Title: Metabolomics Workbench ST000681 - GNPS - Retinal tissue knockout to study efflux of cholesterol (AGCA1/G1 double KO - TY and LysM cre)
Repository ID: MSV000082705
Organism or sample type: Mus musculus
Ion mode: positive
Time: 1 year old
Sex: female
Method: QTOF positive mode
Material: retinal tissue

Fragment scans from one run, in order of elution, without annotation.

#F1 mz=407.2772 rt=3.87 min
{"msms": [[279.1005,87],[311.1981,55],[311.2942,168],[363.2784,46],[363.2943,103],[366.2076,53],[366.2631,265],[371.3085,60],[385.2975,336],[385.3298,47],[402.2509,42],[402.3238,1000],[402.3961,109],[407.2735,627]]}

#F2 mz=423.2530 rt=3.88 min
{"msms": [[279.0996,41],[301.1387,68],[311.2963,129],[311.3159,32],[363.2889,54],[366.2643,286],[385.3029,312],[402.3253,1000],[402.3957,64],[405.3687,31],[407.2751,827],[407.3243,67],[407.3579,52],[423.2554,290]]}

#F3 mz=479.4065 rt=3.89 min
{"msms": [[88.1133,1000],[89.1157,218],[149.0243,55],[366.2676,37],[385.2898,29],[391.2914,64],[402.3230,186],[407.2786,125],[419.3678,62],[423.2534,62],[423.3059,48],[423.3380,46],[436.3109,34],[436.3427,133]]}

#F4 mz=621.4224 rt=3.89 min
{"msms": [[59.0630,217],[312.3051,54],[391.2916,61],[401.3036,38],[402.3180,104],[407.2748,104],[423.2479,101],[423.2925,40],[423.3412,85],[436.3175,36],[436.3499,124],[479.2635,51],[479.3933,991],[621.4242,1000]]}

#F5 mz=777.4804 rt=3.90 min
{"msms": [[179.1071,84],[219.1738,324],[402.3199,60],[407.2696,37],[423.3363,38],[436.3370,42],[479.3921,412],[524.2724,100],[621.3581,58],[621.4255,1000],[630.3079,47],[648.3372,235],[742.4476,47],[777.4752,309]]}

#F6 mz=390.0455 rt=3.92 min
{"msms": [[133.0845,276],[149.0266,584],[150.0249,221],[167.0344,158],[197.2261,233],[245.2379,168],[297.2813,926],[311.2978,250],[329.3066,160],[355.2479,212],[355.2899,267],[355.3183,175],[373.2696,311],[373.3279,1000]]}

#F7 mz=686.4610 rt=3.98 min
{"msms": [[149.0236,428],[167.0343,114],[205.0855,116],[261.1497,21],[279.1591,467],[312.3286,22],[338.3443,97],[391.2855,1000],[413.2604,23],[473.2683,78],[473.3332,23],[483.3544,56],[500.3814,114],[686.4554,56]]}

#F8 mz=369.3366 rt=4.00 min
{"msms": [[59.0628,114],[85.0672,99],[151.1000,120],[154.1225,29],[166.1354,70],[204.0822,45],[227.1938,47],[249.2011,74],[261.1053,73],[261.1240,101],[333.3151,43],[350.2105,66],[350.2826,44],[350.3430,1000]]}

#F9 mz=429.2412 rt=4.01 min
{"msms": [[149.0240,1000],[150.0268,453],[167.0359,132],[168.0358,102],[279.1621,105],[280.1617,100],[350.3434,283],[369.2845,84],[369.3329,171],[387.2233,142],[387.3309,86],[392.2874,556],[409.3255,616],[429.2399,686]]}

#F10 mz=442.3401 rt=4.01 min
{"msms": [[156.1371,35],[174.1487,156],[297.2803,205],[303.2863,64],[392.2836,34],[393.3373,26],[407.3930,23],[409.3283,81],[425.3102,44],[425.3474,27],[429.2439,146],[430.2455,36],[430.3888,1000],[442.3371,73]]}

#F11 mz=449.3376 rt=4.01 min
{"msms": [[59.0631,1000],[174.1485,29],[297.2801,75],[303.2917,32],[392.2840,20],[409.3346,28],[425.3196,42],[429.2378,50],[430.2390,20],[430.3901,441],[442.3346,34],[449.3372,401]]}

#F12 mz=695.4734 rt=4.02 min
{"msms": [[219.1753,605],[242.1131,41],[297.2806,96],[303.2805,40],[392.2871,43],[409.3331,76],[425.3184,52],[429.2385,75],[430.3922,607],[442.3548,41],[449.3398,1000],[580.5461,102],[678.4424,131],[695.4716,227]]}
